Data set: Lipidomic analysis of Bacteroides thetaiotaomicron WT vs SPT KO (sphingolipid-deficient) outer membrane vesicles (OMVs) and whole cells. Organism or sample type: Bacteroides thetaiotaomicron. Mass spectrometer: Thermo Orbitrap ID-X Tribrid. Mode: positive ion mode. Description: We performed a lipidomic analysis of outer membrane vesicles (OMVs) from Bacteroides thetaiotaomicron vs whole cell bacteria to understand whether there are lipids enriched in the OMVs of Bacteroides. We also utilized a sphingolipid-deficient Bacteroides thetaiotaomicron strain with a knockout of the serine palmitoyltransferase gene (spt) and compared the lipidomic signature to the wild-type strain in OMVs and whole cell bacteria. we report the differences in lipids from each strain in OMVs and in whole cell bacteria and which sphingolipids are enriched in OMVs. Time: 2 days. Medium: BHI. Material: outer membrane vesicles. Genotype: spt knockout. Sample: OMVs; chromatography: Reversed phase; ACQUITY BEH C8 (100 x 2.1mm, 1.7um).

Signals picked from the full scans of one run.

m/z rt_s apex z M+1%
519.254 37 4.0e5 - -
699.412 37 4.0e5 - -
511.287 37 3.9e5 - -
440.251 37 3.9e5 - -
578.339 37 3.8e5 - -
253.152 37 3.7e5 - -
282.142 37 3.5e5 - -
405.213 37 3.5e5 - -
464.248 37 3.5e5 - -
440.214 37 3.5e5 - -
525.303 37 3.4e5 - -
456.245 37 3.4e5 - -
328.223 37 3.4e5 - -
360.192 39 4.2e5 1 20
246.206 143 4.2e5 1 15
278.233 143 3.7e5 - -
245.128 161 2.3e6 1 16
267.110 161 1.2e6 1 13
274.238 164 3.8e5 1 14
306.264 164 3.7e5 - -
566.312 174 7.1e5 2 67
306.264 175 4.5e5 1 16
274.238 175 3.7e5 1 16
553.335 180 4.8e5 1 25
320.280 183 8.1e5 1 18
288.253 184 5.1e5 1 18
657.397 189 1.1e6 1 34
309.227 189 5.6e5 1 17
450.234 193 1.4e6 1 20
433.207 193 5.7e5 1 22
542.806 193 4.4e5 2 59
688.373 194 5.8e5 2 75
486.327 196 6.2e5 1 23
334.295 197 1.1e6 1 20
302.269 197 5.1e5 1 19
530.354 197 1.3e6 1 24
283.142 197 4.0e5 1 13
731.858 198 5.2e5 2 89
498.328 198 3.4e5 1 24
776.425 198 3.9e5 2 82
